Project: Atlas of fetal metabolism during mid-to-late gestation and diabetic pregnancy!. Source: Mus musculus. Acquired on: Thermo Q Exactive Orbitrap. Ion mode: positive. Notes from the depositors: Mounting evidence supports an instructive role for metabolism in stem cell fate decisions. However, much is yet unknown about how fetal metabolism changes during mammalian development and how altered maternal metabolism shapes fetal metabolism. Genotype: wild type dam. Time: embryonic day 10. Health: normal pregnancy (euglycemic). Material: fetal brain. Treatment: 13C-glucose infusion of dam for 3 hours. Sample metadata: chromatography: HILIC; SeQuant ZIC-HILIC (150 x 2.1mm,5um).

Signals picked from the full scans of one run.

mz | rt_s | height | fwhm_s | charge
206.1017 | 1225 | 5.4e3 | 86 | -
212.0745 | 1229 | 1.5e4 | 43 | -
212.1380 | 1229 | 1.3e4 | 85 | -
406.8855 | 1229 | 8.5e3 | 155 | -
175.1183 | 1229 | 8.5e3 | 166 | -
102.0130 | 1229 | 7.4e3 | 197 | -
84.0447 | 1229 | 5.6e3 | 120 | -
171.0876 | 1229 | 4.3e3 | 25 | -
140.9709 | 1232 | 3.5e4 | 162 | -
164.9294 | 1232 | 2.3e4 | 178 | -
212.1143 | 1232 | 1.6e4 | 32 | -
268.8921 | 1232 | 1.4e4 | 158 | -
362.8960 | 1232 | 1.1e4 | 152 | -
226.9354 | 1236 | 2.4e4 | 165 | -
212.0713 | 1236 | 1.8e4 | 22 | -
184.9606 | 1236 | 1.0e4 | 162 | -
296.9165 | 1236 | 7.9e3 | 103 | -
212.1259 | 1239 | 5.1e4 | 22 | -
264.9324 | 1239 | 6.4e3 | 141 | -
134.0806 | 1243 | 5.3e3 | 159 | -
212.0104 | 1247 | 1.8e4 | 32 | -
212.0518 | 1247 | 1.6e4 | 61 | -
308.0896 | 1247 | 7.3e3 | 173 | -
328.9089 | 1247 | 4.4e3 | 36 | -
212.1756 | 1250 | 3.2e4 | 43 | -
223.9533 | 1250 | 1.0e4 | 158 | -
106.9715 | 1250 | 5.7e3 | 158 | -
200.9500 | 1257 | 5.9e3 | 137 | -
122.0962 | 1257 | 5.1e3 | 162 | -
176.1274 | 1257 | 4.6e3 | 92 | -
212.1168 | 1261 | 1.6e4 | 32 | -
212.1345 | 1261 | 1.5e4 | 53 | -
228.9498 | 1261 | 1.2e4 | 162 | -
222.9200 | 1261 | 7.1e3 | 140 | -
118.0054 | 1261 | 6.4e3 | 155 | -
175.9893 | 1261 | 5.4e3 | 130 | -
154.0856 | 1261 | 4.9e3 | 35 | -
143.0391 | 1264 | 1.2e5 | 256 | -
142.9475 | 1264 | 3.4e4 | 182 | -
218.9477 | 1264 | 2.4e4 | 162 | -
274.9427 | 1264 | 1.6e4 | 168 | -
198.9610 | 1264 | 1.2e4 | 155 | -
262.9371 | 1264 | 8.8e3 | 152 | -
222.9454 | 1264 | 7.7e3 | 158 | -
154.9896 | 1264 | 6.4e3 | 78 | -
258.9273 | 1264 | 5.8e3 | 137 | -
211.1686 | 1264 | 4.8e3 | 78 | -
161.0495 | 1264 | 4.8e3 | 78 | -
213.1840 | 1264 | 4.5e3 | 42 | -
296.9246 | 1268 | 2.6e4 | 168 | -
340.9141 | 1268 | 1.7e4 | 172 | -
359.9203 | 1268 | 9.6e3 | 147 | -
358.8868 | 1268 | 4.6e3 | 71 | -
224.9403 | 1271 | 4.6e3 | 81 | -
130.0648 | 1271 | 4.3e3 | 67 | -
219.9819 | 1275 | 4.0e4 | 158 | -
162.0699 | 1275 | 7.8e3 | 194 | -
239.9312 | 1275 | 6.3e3 | 140 | -
256.9821 | 1275 | 5.9e3 | 134 | -
255.2308 | 1275 | 4.8e3 | 106 | -
143.0479 | 1278 | 9.0e3 | 169 | -
216.1587 | 1278 | 5.4e3 | 158 | -
145.0183 | 1282 | 2.0e4 | 231 | -
321.9110 | 1282 | 6.6e3 | 152 | -
382.1984 | 1282 | 6.4e3 | 134 | -
127.0749 | 1282 | 5.1e3 | 35 | -
221.0731 | 1282 | 4.9e3 | 39 | -
142.0050 | 1286 | 2.5e4 | 166 | -
297.9587 | 1286 | 2.4e4 | 178 | -
214.9383 | 1286 | 4.9e3 | 31 | -
199.9952 | 1289 | 2.6e4 | 155 | -
120.0234 | 1289 | 1.6e4 | 204 | -
212.0683 | 1289 | 1.0e4 | 91 | -
180.0021 | 1289 | 8.2e3 | 148 | -
188.0912 | 1289 | 5.7e3 | 180 | -
198.0002 | 1293 | 3.1e4 | 182 | -
173.0163 | 1293 | 2.6e4 | 162 | -
196.9661 | 1293 | 1.3e4 | 155 | -
124.0408 | 1293 | 1.1e4 | 144 | -
259.9616 | 1293 | 7.4e3 | 144 | -
216.0473 | 1293 | 7.0e3 | 148 | -
82.0140 | 1293 | 6.6e3 | 151 | -
423.1809 | 1293 | 6.5e3 | 123 | -
360.9006 | 1293 | 5.4e3 | 134 | -
254.0625 | 1293 | 5.1e3 | 91 | -
180.0437 | 1296 | 3.0e4 | 193 | -
156.0021 | 1296 | 1.2e4 | 148 | -
165.0698 | 1296 | 7.5e3 | 158 | -
325.9589 | 1296 | 7.3e3 | 130 | -
281.9692 | 1296 | 6.7e3 | 98 | -
277.9719 | 1296 | 5.5e3 | 91 | -
151.0860 | 1296 | 4.6e3 | 49 | -
335.1560 | 1296 | 4.4e3 | 74 | -
332.0520 | 1296 | 4.4e3 | 84 | -
125.0376 | 1299 | 1.5e4 | 183 | -
300.9219 | 1299 | 1.1e4 | 165 | -
171.9922 | 1299 | 8.7e3 | 21 | -
150.0261 | 1299 | 5.0e3 | 131 | -
207.0722 | 1299 | 4.9e3 | 81 | -
112.0756 | 1299 | 4.9e3 | 198 | -
212.0633 | 1303 | 3.8e4 | 28 | -
251.9769 | 1303 | 1.9e4 | 171 | -
247.9818 | 1303 | 1.8e4 | 147 | -
218.9834 | 1303 | 9.4e3 | 144 | -
219.9704 | 1303 | 7.2e3 | 130 | -
384.9035 | 1303 | 6.6e3 | 147 | -
298.9204 | 1303 | 5.4e3 | 147 | -
139.0748 | 1303 | 4.7e3 | 108 | -
101.0710 | 1303 | 4.2e3 | 21 | -
163.0287 | 1306 | 2.0e4 | 215 | -
178.9680 | 1306 | 1.5e4 | 155 | -
206.1017 | 1306 | 5.9e3 | 35 | -
242.9984 | 1306 | 5.9e3 | 137 | -
253.9655 | 1306 | 4.9e3 | 119 | -
545.9960 | 1306 | 4.7e3 | 67 | -
396.9094 | 1306 | 4.2e3 | 42 | -
164.0662 | 1310 | 1.5e5 | 190 | -
273.9587 | 1310 | 5.1e4 | 168 | -
200.9312 | 1310 | 8.0e3 | 108 | -
201.9722 | 1310 | 7.7e3 | 151 | -
278.9267 | 1310 | 6.4e3 | 141 | -
274.9580 | 1310 | 6.4e3 | 144 | -
223.0495 | 1310 | 5.6e3 | 140 | -
280.9824 | 1310 | 5.0e3 | 87 | -
299.9547 | 1310 | 4.7e3 | 45 | -
274.9925 | 1313 | 2.3e4 | 171 | -
215.9726 | 1313 | 1.6e4 | 155 | -
277.9563 | 1313 | 9.6e3 | 147 | -
174.0127 | 1313 | 8.7e3 | 152 | -
143.0297 | 1313 | 7.6e3 | 197 | -
284.1953 | 1313 | 4.8e3 | 32 | -
268.1025 | 1313 | 4.7e3 | 49 | -
94.0653 | 1313 | 4.4e3 | 85 | -
119.0394 | 1317 | 1.3e5 | 211 | -
233.9666 | 1317 | 1.4e4 | 175 | -
260.9964 | 1317 | 9.5e3 | 144 | -
199.9792 | 1317 | 8.8e3 | 147 | -
100.0244 | 1317 | 6.5e3 | 158 | -
88.0580 | 1317 | 6.2e3 | 208 | -
342.1683 | 1317 | 4.9e3 | 151 | -
536.1627 | 1317 | 4.6e3 | 59 | -
186.0354 | 1317 | 4.3e3 | 31 | -
118.0497 | 1321 | 5.3e3 | 152 | -
216.1950 | 1321 | 4.7e3 | 56 | -
263.9595 | 1321 | 4.7e3 | 70 | -
197.0161 | 1324 | 7.6e4 | 178 | -
168.0431 | 1324 | 1.4e4 | 208 | -
269.0032 | 1324 | 1.1e4 | 164 | -
217.9490 | 1324 | 8.8e3 | 147 | -
164.0911 | 1324 | 7.3e3 | 205 | -
108.0807 | 1324 | 5.7e3 | 204 | -
195.9821 | 1327 | 3.7e4 | 158 | -
212.0137 | 1327 | 3.1e4 | 28 | -
212.1785 | 1327 | 2.4e4 | 24 | -
203.0057 | 1327 | 1.3e4 | 155 | -
437.8962 | 1327 | 5.3e3 | 119 | -
166.0638 | 1331 | 2.0e4 | 190 | -
162.0447 | 1331 | 1.4e4 | 194 | -
139.0289 | 1331 | 1.3e4 | 194 | -
261.9447 | 1331 | 8.3e3 | 147 | -
403.9357 | 1331 | 7.2e3 | 137 | -
180.0859 | 1331 | 6.0e3 | 141 | -
123.0068 | 1331 | 6.0e3 | 147 | -
225.0193 | 1331 | 5.7e3 | 91 | -
217.0061 | 1331 | 4.8e3 | 52 | -
193.1427 | 1331 | 4.8e3 | 194 | -
127.0750 | 1331 | 4.3e3 | 42 | -
195.9764 | 1334 | 1.7e4 | 133 | -
203.9928 | 1334 | 1.0e4 | 123 | -
212.1199 | 1334 | 7.8e3 | 98 | -
271.0891 | 1334 | 6.4e3 | 119 | -
257.9662 | 1334 | 5.5e3 | 112 | -
276.0529 | 1334 | 4.7e3 | 38 | -
421.3198 | 1334 | 4.5e3 | 31 | -
250.9930 | 1338 | 2.8e4 | 164 | -
121.0186 | 1338 | 2.5e4 | 197 | -
95.0397 | 1338 | 1.3e4 | 176 | -
245.0188 | 1338 | 1.0e4 | 133 | -
337.9389 | 1338 | 8.4e3 | 151 | -
218.1822 | 1338 | 5.0e3 | 28 | -
260.9420 | 1338 | 4.9e3 | 38 | -
437.9228 | 1338 | 4.6e3 | 70 | -
311.9432 | 1338 | 4.4e3 | 63 | -
174.0003 | 1341 | 2.7e4 | 158 | -
140.9966 | 1341 | 1.6e4 | 201 | -
188.0237 | 1341 | 5.6e3 | 102 | -
164.0240 | 1341 | 5.5e3 | 102 | -
207.0721 | 1341 | 4.6e3 | 28 | -
135.0662 | 1345 | 3.5e4 | 203 | -
142.0513 | 1345 | 6.9e3 | 165 | -
282.9238 | 1345 | 6.6e3 | 137 | -
294.0546 | 1345 | 6.0e3 | 144 | -
125.0191 | 1345 | 5.9e3 | 169 | -
419.9131 | 1345 | 5.6e3 | 66 | -
288.1943 | 1345 | 5.1e3 | 94 | -
212.1025 | 1348 | 3.9e4 | 228 | -
212.1308 | 1348 | 3.1e4 | 45 | -
291.0671 | 1348 | 2.1e4 | 136 | -
165.0668 | 1348 | 1.8e4 | 180 | -
157.0279 | 1348 | 1.2e4 | 155 | -
116.0017 | 1348 | 6.2e3 | 159 | -
304.9855 | 1348 | 4.9e3 | 52 | -
198.0961 | 1352 | 6.5e3 | 155 | -
166.0455 | 1355 | 9.2e4 | 215 | 1
182.0230 | 1355 | 6.1e4 | 208 | -
141.0504 | 1355 | 5.8e4 | 183 | -
282.9717 | 1355 | 1.5e4 | 154 | -
304.9353 | 1355 | 6.5e3 | 137 | -
171.0874 | 1355 | 5.4e3 | 52 | -
304.9533 | 1355 | 5.3e3 | 76 | -
139.0174 | 1359 | 1.4e5 | 186 | 1
123.0400 | 1359 | 1.0e5 | 197 | -
186.9433 | 1359 | 5.7e4 | 162 | -
137.9833 | 1359 | 4.8e4 | 158 | -
122.0060 | 1359 | 4.8e4 | 162 | -
120.9720 | 1359 | 4.6e4 | 162 | -
97.9914 | 1359 | 3.6e4 | 176 | -
162.9284 | 1359 | 3.5e4 | 162 | -
203.9550 | 1359 | 2.8e4 | 162 | -
275.0897 | 1359 | 2.5e4 | 140 | -
136.9493 | 1359 | 2.2e4 | 162 | -
163.0322 | 1359 | 1.9e4 | 162 | -
290.0332 | 1359 | 1.9e4 | 147 | -
197.0081 | 1359 | 1.6e4 | 119 | -
96.9574 | 1359 | 1.5e4 | 151 | -
212.0496 | 1359 | 1.2e4 | 17 | -
223.9852 | 1359 | 9.6e3 | 147 | -
220.9185 | 1359 | 8.2e3 | 137 | -
312.9988 | 1359 | 8.1e3 | 101 | -
159.0071 | 1359 | 7.3e3 | 176 | -
124.0035 | 1359 | 6.9e3 | 147 | -
219.9882 | 1359 | 6.8e3 | 126 | -
267.9753 | 1359 | 5.3e3 | 70 | -
202.9209 | 1362 | 4.6e4 | 158 | -
274.0557 | 1362 | 3.1e4 | 143 | -
202.0678 | 1362 | 9.8e3 | 164 | -
340.0272 | 1362 | 9.6e3 | 28 | -
212.0901 | 1366 | 2.1e5 | 20 | -
212.1270 | 1366 | 8.8e4 | 44 | -
212.0860 | 1366 | 8.2e4 | 37 | -
212.0638 | 1366 | 4.5e4 | 34 | -
217.1787 | 1366 | 4.5e4 | 306 | -
126.0522 | 1366 | 1.7e4 | 24 | -
173.1278 | 1366 | 1.4e4 | 238 | -
130.0495 | 1366 | 1.3e4 | 206 | -
340.0396 | 1366 | 1.0e4 | 17 | -
196.1171 | 1366 | 8.2e3 | 215 | -
304.2467 | 1369 | 6.3e4 | 27 | -
235.0793 | 1369 | 5.8e4 | 34 | -
329.0033 | 1369 | 5.2e4 | 23 | -
258.2051 | 1369 | 2.9e4 | 27 | -
351.9356 | 1369 | 2.9e4 | 157 | -
438.3767 | 1369 | 2.3e4 | 23 | -
353.2051 | 1369 | 2.1e4 | 27 | -
249.1843 | 1369 | 1.9e4 | 20 | -
394.3507 | 1369 | 1.9e4 | 27 | -
177.1266 | 1369 | 1.8e4 | 16 | -
418.8910 | 1369 | 1.7e4 | 167 | -
331.0004 | 1369 | 1.7e4 | 23 | -
350.3246 | 1369 | 1.6e4 | 16 | -
122.0809 | 1369 | 1.6e4 | 34 | -
161.0955 | 1369 | 1.5e4 | 20 | -
286.2000 | 1369 | 1.5e4 | 30 | -
482.4025 | 1369 | 1.4e4 | 20 | -
251.1264 | 1369 | 1.2e4 | 23 | -
243.1366 | 1369 | 1.1e4 | 58 | -
275.2567 | 1369 | 9.2e3 | 13 | -
279.1577 | 1372 | 2.8e5 | 23 | 1
149.0227 | 1372 | 2.0e5 | 23 | 1
290.2675 | 1372 | 1.5e5 | 23 | 1
447.9124 | 1372 | 1.1e5 | 16 | -
432.2359 | 1372 | 1.0e5 | 23 | 1
278.2101 | 1372 | 9.9e4 | 20 | 1
430.8860 | 1372 | 9.1e4 | 20 | -
449.9096 | 1372 | 8.9e4 | 20 | -
432.8830 | 1372 | 7.6e4 | 20 | -
212.0592 | 1372 | 7.1e4 | 51 | -
415.2093 | 1372 | 6.6e4 | 23 | 1
327.0064 | 1372 | 5.9e4 | 23 | -
445.9154 | 1372 | 5.6e4 | 20 | -
295.2366 | 1372 | 4.8e4 | 20 | -
428.8889 | 1372 | 4.4e4 | 20 | -
258.2415 | 1372 | 4.3e4 | 16 | -
332.2777 | 1372 | 4.1e4 | 20 | -
451.9065 | 1372 | 3.8e4 | 16 | -
315.2514 | 1372 | 3.7e4 | 20 | -
288.2519 | 1372 | 3.5e4 | 23 | -
212.0112 | 1372 | 3.1e4 | 93 | -
381.2954 | 1372 | 3.0e4 | 20 | -
318.2985 | 1372 | 3.0e4 | 16 | -
434.8798 | 1372 | 2.9e4 | 13 | -
353.2646 | 1372 | 2.5e4 | 20 | -
346.9802 | 1372 | 2.5e4 | 143 | -
222.1480 | 1372 | 2.5e4 | 20 | -
374.9015 | 1372 | 2.3e4 | 161 | -
216.1950 | 1372 | 2.2e4 | 23 | -
267.2051 | 1372 | 2.1e4 | 20 | -
316.2830 | 1372 | 2.1e4 | 20 | -
198.1847 | 1372 | 2.1e4 | 23 | -
227.1993 | 1372 | 2.0e4 | 27 | -
378.8988 | 1372 | 2.0e4 | 27 | -
376.3400 | 1372 | 1.9e4 | 16 | -
313.1886 | 1372 | 1.9e4 | 20 | -
306.2987 | 1372 | 1.8e4 | 16 | -
545.9965 | 1372 | 1.8e4 | 27 | -
212.1107 | 1372 | 1.7e4 | 97 | -
166.0856 | 1372 | 1.7e4 | 27 | -
335.1559 | 1372 | 1.6e4 | 30 | -
230.2102 | 1372 | 1.5e4 | 16 | -
257.2207 | 1372 | 1.4e4 | 16 | -
453.9025 | 1372 | 1.4e4 | 20 | -
174.1482 | 1372 | 1.4e4 | 27 | -
296.0499 | 1372 | 1.4e4 | 47 | -
283.2618 | 1372 | 1.3e4 | 13 | -
373.9434 | 1372 | 1.2e4 | 27 | -
225.1838 | 1372 | 1.2e4 | 16 | -
179.1058 | 1372 | 1.1e4 | 16 | -
316.1864 | 1372 | 1.1e4 | 16 | -
229.2152 | 1372 | 1.1e4 | 13 | -
241.2152 | 1372 | 1.0e4 | 30 | -
209.1892 | 1372 | 9.4e3 | 20 | -
421.1711 | 1372 | 8.8e3 | 30 | -
155.1172 | 1372 | 8.6e3 | 26 | -
200.1718 | 1372 | 8.2e3 | 20 | -
220.9243 | 1372 | 7.8e3 | 27 | -
400.2422 | 1375 | 2.0e5 | 30 | 1
250.1790 | 1375 | 9.3e4 | 20 | 1
205.0852 | 1375 | 6.7e4 | 20 | -
330.1682 | 1375 | 6.0e4 | 20 | -
405.1975 | 1375 | 4.7e4 | 27 | 1
272.2571 | 1375 | 4.7e4 | 20 | -
190.0491 | 1375 | 4.7e4 | 27 | -
315.1568 | 1375 | 4.1e4 | 164 | -
212.0742 | 1375 | 3.7e4 | 23 | -
406.2203 | 1375 | 3.7e4 | 23 | -
300.2881 | 1375 | 3.5e4 | 20 | -
244.2259 | 1375 | 3.2e4 | 23 | -
186.1845 | 1375 | 3.0e4 | 23 | -
423.2470 | 1375 | 2.8e4 | 23 | -
256.2258 | 1375 | 2.8e4 | 23 | -
211.1685 | 1375 | 2.7e4 | 23 | -
370.2317 | 1375 | 2.6e4 | 23 | -
330.2158 | 1375 | 2.6e4 | 23 | -
196.0798 | 1375 | 2.2e4 | 188 | -
224.1999 | 1375 | 2.2e4 | 17 | -
219.0979 | 1375 | 2.0e4 | 20 | -
297.1582 | 1375 | 1.9e4 | 27 | -
375.9356 | 1375 | 1.9e4 | 23 | -
251.1742 | 1375 | 1.9e4 | 17 | -
232.1897 | 1375 | 1.8e4 | 30 | -
310.1994 | 1375 | 1.7e4 | 23 | -
162.1118 | 1375 | 1.7e4 | 30 | -
336.3243 | 1375 | 1.6e4 | 20 | -
193.1579 | 1375 | 1.6e4 | 23 | -
242.2102 | 1375 | 1.6e4 | 20 | -
240.1949 | 1375 | 1.5e4 | 16 | -
328.2003 | 1375 | 1.5e4 | 16 | -
226.1789 | 1375 | 1.5e4 | 27 | -
286.2728 | 1375 | 1.5e4 | 16 | -
91.0545 | 1375 | 1.4e4 | 20 | -
255.2306 | 1375 | 1.4e4 | 27 | -
201.1842 | 1375 | 1.3e4 | 16 | -
270.2779 | 1375 | 1.3e4 | 17 | -
292.2831 | 1375 | 1.2e4 | 13 | -
284.1954 | 1375 | 1.2e4 | 27 | -
223.1681 | 1375 | 1.2e4 | 26 | -
239.1273 | 1375 | 1.1e4 | 26 | -
188.1639 | 1375 | 1.1e4 | 23 | -
452.8791 | 1375 | 1.0e4 | 20 | -
388.2096 | 1375 | 1.0e4 | 16 | -
264.1944 | 1375 | 9.9e3 | 13 | -
221.0164 | 1375 | 9.5e3 | 181 | -
237.1841 | 1375 | 9.2e3 | 16 | -
268.1891 | 1375 | 9.2e3 | 16 | -
273.1837 | 1375 | 8.8e3 | 17 | -
450.0086 | 1375 | 8.5e3 | 153 | -
190.1432 | 1375 | 8.4e3 | 252 | -
237.1950 | 1379 | 2.3e5 | 23 | 1
338.3399 | 1379 | 2.0e5 | 20 | 1
256.2622 | 1379 | 1.3e5 | 20 | 1
249.1949 | 1379 | 1.2e5 | 20 | 1
238.1790 | 1379 | 1.2e5 | 20 | 1
117.0697 | 1379 | 1.0e5 | 23 | -
383.2157 | 1379 | 9.3e4 | 27 | 1
158.1533 | 1379 | 7.8e4 | 23 | -
200.1637 | 1379 | 4.6e4 | 27 | -
210.1846 | 1379 | 4.5e4 | 20 | -
200.2002 | 1379 | 4.4e4 | 17 | -
172.1688 | 1379 | 4.2e4 | 20 | -
220.1686 | 1379 | 3.9e4 | 20 | -
214.1792 | 1379 | 3.7e4 | 27 | -
242.2465 | 1379 | 3.0e4 | 13 | -
212.0703 | 1379 | 2.7e4 | 20 | -
680.4771 | 1379 | 2.6e4 | 20 | 1
231.1153 | 1379 | 2.6e4 | 47 | -
214.2157 | 1379 | 2.6e4 | 17 | -
355.3663 | 1379 | 2.4e4 | 17 | -
261.1583 | 1379 | 2.3e4 | 23 | -
241.0846 | 1379 | 2.2e4 | 20 | -
212.1078 | 1379 | 2.1e4 | 228 | -
